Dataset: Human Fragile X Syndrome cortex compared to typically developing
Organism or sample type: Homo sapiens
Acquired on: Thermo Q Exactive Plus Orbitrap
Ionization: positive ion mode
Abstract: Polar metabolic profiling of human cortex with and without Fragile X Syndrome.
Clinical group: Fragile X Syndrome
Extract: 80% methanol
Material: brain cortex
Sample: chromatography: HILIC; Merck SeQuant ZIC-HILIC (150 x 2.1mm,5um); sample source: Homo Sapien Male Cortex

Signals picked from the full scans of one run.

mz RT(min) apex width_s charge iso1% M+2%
179.090 13.22 1.1e5 19 - - -
884.681 13.22 8.4e4 13 - - -
213.075 13.22 8.4e4 17 - - -
349.230 13.22 8.0e4 10 - - -
292.198 13.22 7.7e4 16 - - -
197.101 13.24 5.6e5 22 - - -
177.123 13.24 2.1e5 26 - - -
238.115 13.24 1.3e5 23 - - -
175.131 13.24 9.4e4 29 - - -
235.057 13.24 7.7e4 7 - - -
175.127 13.27 3.9e5 28 - - -
386.206 13.27 3.9e5 17 - - -
933.832 13.27 2.8e5 7 - - -
219.083 13.27 2.3e5 22 - - -
175.095 13.27 1.3e5 19 - - -
175.143 13.27 1.2e5 7 - - -
651.129 13.27 9.3e4 25 - - -
122.076 13.29 3.2e5 22 - - -
933.553 13.29 9.4e4 19 3 193 -
114.103 13.29 8.8e4 31 - - -
175.129 13.31 1.4e5 26 - - -
314.269 13.31 4.8e4 19 - - -
260.172 13.34 3.6e5 28 - - -
183.186 13.34 1.9e5 7 - - -
94.066 13.34 1.7e5 6 - - -
112.087 13.34 1.5e5 44 - - -
143.118 13.34 1.4e5 15 - - -
988.584 13.39 1.0e5 32 - - -
218.186 13.41 4.0e4 10 - - -
988.642 13.44 8.7e4 15 - - -
988.701 13.46 1.3e5 20 - - -
203.007 13.48 7.0e4 127 - - -
137.025 13.48 4.1e4 9 - - -
164.930 13.53 9.8e4 147 - - -
115.064 13.53 4.8e4 9 - - -
884.632 13.56 6.4e4 12 - - -
705.306 13.58 1.2e5 26 - - -
705.389 13.63 6.6e4 18 - - -
169.097 13.63 4.0e4 9 - - -
714.810 13.65 5.9e4 16 - - -
840.398 13.65 5.5e4 15 - - -
714.726 13.68 5.9e4 20 - - -
691.103 13.68 5.2e4 13 - - -
134.118 13.68 4.8e4 64 - - -
111.117 13.68 4.4e4 13 - - -
143.154 13.68 4.3e4 32 - - -
198.185 13.68 3.8e4 25 - - -
130.142 13.68 3.7e4 10 - - -
651.128 13.70 9.9e4 6 - - -
202.217 13.70 3.3e4 12 - - -
115.964 13.70 3.3e4 12 - - -
650.974 13.73 7.1e4 10 - - -
130.123 13.73 4.0e4 29 - - -
189.135 13.75 3.4e5 22 - - -
705.139 13.75 1.4e5 9 - - -
651.668 13.78 1.1e5 12 - - -
159.075 13.78 6.1e4 7 - - -
118.083 13.78 5.6e4 139 - - -
102.055 13.78 5.0e4 26 - - -
184.073 13.78 4.8e4 50 - - -
99.092 13.78 4.6e4 53 - - -
73.077 13.78 4.4e4 12 - - -
222.112 13.80 3.9e4 25 - - -
168.069 13.80 3.7e4 12 - - -
216.157 13.83 6.2e4 35 - - -
884.787 13.83 5.4e4 9 - - -
837.993 13.83 5.1e4 13 - - -
79.022 13.83 4.1e4 12 - - -
166.123 13.83 3.1e4 15 - - -
144.102 13.85 3.7e4 12 - - -
126.091 13.85 3.7e4 26 - - -
365.207 13.87 3.9e4 10 - - -
374.903 13.87 3.5e4 16 - - -
133.086 13.90 4.1e4 28 - - -
212.212 13.90 3.8e4 20 - - -
988.936 13.92 7.1e4 12 - - -
933.662 13.95 5.9e4 13 - - -
297.242 13.97 3.7e4 12 - - -
305.218 14.00 1.4e5 42 - - -
933.718 14.00 7.9e4 16 - - -
212.106 14.00 4.9e4 18 - - -
74.099 14.00 4.2e4 10 - - -
698.530 14.02 6.0e4 15 - - -
115.063 14.02 4.2e4 48 - - -
124.076 14.04 5.6e4 77 - - -
101.108 14.04 5.3e4 18 - - -
105.074 14.04 3.3e4 28 - - -
933.886 14.07 5.7e4 16 - - -
933.941 14.09 7.4e4 28 - - -
242.175 14.09 3.7e4 44 - - -
253.216 14.09 3.7e4 10 - - -
988.703 14.12 8.3e4 7 - - -
115.054 14.12 4.4e4 16 - - -
152.107 14.14 4.3e4 18 - - -
139.075 14.14 3.6e4 28 - - -
988.583 14.19 7.1e4 15 - - -
212.087 14.19 4.9e4 15 - - -
154.086 14.21 3.9e4 32 - - -
252.170 14.24 4.9e4 42 - - -
172.146 14.24 3.8e4 12 - - -
650.974 14.26 5.2e4 12 - - -
143.154 14.26 4.5e4 47 - - -
156.050 14.26 4.1e4 16 - - -
166.114 14.29 4.3e4 7 - - -
144.066 14.29 4.0e4 13 - - -
73.077 14.31 4.3e4 13 - - -
170.093 14.31 3.8e4 37 - - -
201.972 14.31 3.6e4 9 - - -
167.154 14.31 3.3e4 10 - - -
933.719 14.34 1.0e5 13 - - -
168.069 14.34 5.0e4 16 - - -
212.105 14.34 4.3e4 10 - - -
85.077 14.34 3.7e4 32 - - -
536.165 14.34 3.6e4 19 - - -
137.071 14.34 3.4e4 13 - - -
988.642 14.36 1.0e5 25 - - -
988.525 14.36 9.0e4 9 - - -
109.076 14.36 3.4e4 13 - - -
251.070 14.39 4.7e4 15 - - -
218.211 14.39 4.5e4 80 - - -
216.157 14.39 4.3e4 18 - - -
79.022 14.41 3.9e4 26 - - -
705.220 14.41 3.4e4 10 - - -
383.217 14.43 3.3e4 12 - - -
374.903 14.46 3.8e4 12 - - -
99.056 14.46 3.3e4 10 - - -
988.701 14.51 7.9e4 20 - - -
313.176 14.51 4.6e4 41 - - -
89.108 14.51 3.8e4 19 - - -
136.950 14.51 3.8e4 15 - - -
98.072 14.53 4.3e4 26 - - -
153.091 14.53 4.2e4 23 - - -
107.086 14.53 3.7e4 13 - - -
389.345 14.53 3.7e4 35 - - -
933.829 14.56 5.4e4 15 - - -
158.118 14.56 3.7e4 26 - - -
180.138 14.58 4.0e4 96 - - -
793.148 14.60 5.4e4 13 - - -
138.091 14.60 3.0e4 13 - - -
988.526 14.63 7.0e4 9 - - -
198.185 14.63 4.1e4 42 - - -
99.092 14.63 3.9e4 18 - - -
272.185 14.63 3.8e4 34 - - -
202.107 14.63 3.4e4 41 - - -
123.117 14.63 3.4e4 10 - - -
124.076 14.70 4.3e4 16 - - -
365.207 14.70 3.8e4 70 - - -
220.133 14.70 3.6e4 13 - - -
242.175 14.73 4.1e4 42 - - -
127.123 14.73 3.8e4 12 - - -
325.143 14.75 3.2e4 20 - - -
155.990 14.75 3.1e4 7 - - -
933.886 14.78 4.7e4 12 - - -
249.185 14.78 3.1e4 18 - - -
115.964 14.80 4.6e4 107 - - -
169.086 14.80 4.0e4 35 - - -
92.058 14.80 3.4e4 10 - - -
140.107 14.80 3.4e4 39 - - -
174.149 14.82 3.4e4 7 - - -
884.786 14.87 5.7e4 16 - - -
351.937 14.87 3.3e4 10 - - -
145.097 14.90 3.2e4 15 - - -
275.208 14.92 1.2e5 50 - - -
168.069 14.92 3.9e4 13 - - -
154.086 14.92 3.8e4 34 - - -
311.945 14.92 3.7e4 16 - - -
212.212 14.92 2.7e4 16 - - -
216.158 14.95 5.6e4 13 - - -
238.167 14.95 4.2e4 32 - - -
85.077 14.95 4.0e4 28 - - -
126.055 14.95 3.3e4 19 - - -
288.196 14.97 4.4e4 54 - - -
154.123 14.97 4.2e4 23 - - -
160.170 14.97 4.1e4 61 - - -
169.097 14.97 3.9e4 38 - - -
138.091 14.99 3.5e4 13 - - -
98.072 14.99 3.5e4 58 - - -
136.087 14.99 3.2e4 6 - - -
222.112 15.02 4.3e4 75 - - -
251.070 15.02 3.8e4 35 - - -
152.107 15.02 3.8e4 47 - - -
173.081 15.02 3.7e4 19 - - -
116.053 15.02 3.3e4 26 - - -
168.138 15.02 3.0e4 18 - - -
933.942 15.04 6.8e4 9 - - -
150.058 15.07 4.8e4 98 - - -
186.185 15.09 3.4e4 19 - - -
257.967 15.09 3.4e4 22 - - -
259.950 15.09 2.7e4 10 - - -
155.982 15.12 5.4e4 124 - - -
198.185 15.12 3.9e4 23 - - -
121.065 15.12 2.8e4 10 - - -
536.165 15.14 4.1e4 70 - - -
988.644 15.17 6.8e4 9 - - -
100.040 15.17 3.9e4 23 - - -
136.076 15.17 3.3e4 9 - - -
107.086 15.19 4.4e4 58 - - -
136.950 15.21 3.5e4 34 - - -
154.948 15.24 5.7e4 113 - - -
389.345 15.24 4.8e4 44 - - -
172.146 15.24 4.3e4 53 - - -
180.067 15.24 4.0e4 50 - - -
185.082 15.24 3.7e4 50 - - -
147.113 15.24 3.7e4 25 - - -
170.093 15.24 3.6e4 7 - - -
158.118 15.24 3.5e4 13 - - -
141.102 15.24 3.2e4 18 - - -
272.185 15.26 3.9e4 56 - - -
180.102 15.26 3.5e4 10 - - -
219.185 15.26 3.4e4 10 - - -
115.054 15.29 4.6e4 88 - - -
143.154 15.29 3.9e4 22 - - -
149.096 15.29 3.7e4 31 - - -
288.955 15.29 3.5e4 18 - - -
155.990 15.29 3.0e4 9 - - -
136.076 15.31 3.2e4 13 - - -
152.107 15.34 4.2e4 19 - - -
215.154 15.36 5.4e5 9 - - -
127.123 15.36 4.1e4 28 - - -
933.997 15.41 7.3e4 15 - - -
280.096 15.43 4.2e4 10 - - -
73.077 15.43 4.1e4 20 - - -
226.180 15.46 7.6e4 42 - - -
184.073 15.46 5.9e4 53 - - -
203.052 15.46 4.5e4 67 - - -
169.086 15.46 4.3e4 58 - - -
98.060 15.46 3.8e4 58 - - -
256.983 15.46 3.3e4 16 - - -
155.107 15.48 4.6e4 48 - - -
112.076 15.48 4.2e4 88 - - -
145.097 15.48 3.5e4 9 - - -
139.087 15.48 3.3e4 7 - - -
192.138 15.48 3.3e4 15 - - -
174.149 15.48 3.1e4 9 - - -
160.170 15.53 4.8e4 26 - - -
180.102 15.53 4.3e4 10 - - -
212.105 15.53 4.2e4 31 - - -
202.107 15.53 3.8e4 29 - - -
183.102 15.53 3.7e4 64 - - -
126.055 15.53 3.6e4 31 - - -
933.663 15.56 4.9e4 9 - - -
186.185 15.56 3.5e4 19 - - -
129.070 15.56 3.5e4 16 - - -
176.122 15.58 3.5e4 10 - - -
88.079 15.58 3.3e4 31 - - -
141.102 15.58 3.2e4 13 - - -
155.118 15.58 3.2e4 37 - - -
137.107 15.60 4.1e4 22 - - -
85.051 15.60 3.5e4 19 - - -
155.990 15.63 3.7e4 20 - - -
136.087 15.63 3.1e4 12 - - -
839.829 15.65 7.1e4 13 - - -
213.138 15.68 5.0e4 18 - - -
288.955 15.68 4.4e4 10 - - -
123.117 15.68 3.8e4 20 - - -
154.086 15.68 3.6e4 37 - - -
73.077 15.73 4.9e4 13 - - -
251.200 15.73 4.8e4 80 - - -
138.091 15.73 3.8e4 39 - - -
182.190 15.73 3.5e4 13 - - -
933.832 15.75 8.9e4 20 - - -
131.064 15.75 3.7e4 20 - - -
145.986 15.77 4.2e4 13 - - -
198.185 15.77 4.0e4 23 - - -
137.025 15.77 3.8e4 26 - - -
249.185 15.80 4.1e4 28 - - -
136.076 15.80 3.5e4 23 - - -
125.020 15.80 3.3e4 13 - - -
325.143 15.82 4.4e4 16 - - -
136.950 15.82 3.3e4 25 - - -
238.167 15.85 4.9e4 37 - - -
144.066 15.85 2.8e4 16 - - -
933.717 15.87 8.7e4 6 - - -
212.105 15.87 4.6e4 10 - - -
251.070 15.90 3.7e4 19 - - -
99.056 15.90 3.6e4 6 - - -
154.948 15.90 3.2e4 23 - - -
168.138 15.92 4.3e4 26 - - -
115.964 15.92 3.9e4 20 - - -
311.945 15.92 3.8e4 37 - - -
155.107 15.92 3.4e4 18 - - -
288.955 15.97 3.9e4 18 - - -
271.227 15.97 3.7e4 15 - - -
191.164 16.02 3.7e4 19 - - -
118.069 16.02 3.1e4 10 - - -
186.196 16.04 3.0e4 9 - - -
389.345 16.07 3.5e4 15 - - -
101.071 16.07 3.1e4 16 - - -
220.133 16.12 3.6e4 58 - - -
138.091 16.12 3.5e4 19 - - -
74.099 16.14 4.3e4 16 - - -
131.064 16.16 5.6e4 12 - - -
85.077 16.16 5.2e4 66 - - -
167.154 16.16 3.4e4 13 - - -
125.020 16.19 3.4e4 9 - - -
256.983 16.19 3.3e4 12 - - -
134.081 16.24 4.7e4 12 - - -
75.094 16.24 2.8e4 9 - - -
104.107 16.26 5.5e5 7 - - -
147.076 16.26 2.0e5 6 - - -
155.118 16.26 4.6e4 35 - - -
186.149 16.26 3.3e4 18 - - -
137.025 16.26 3.2e4 16 - - -
174.149 16.38 3.1e4 6 - - -
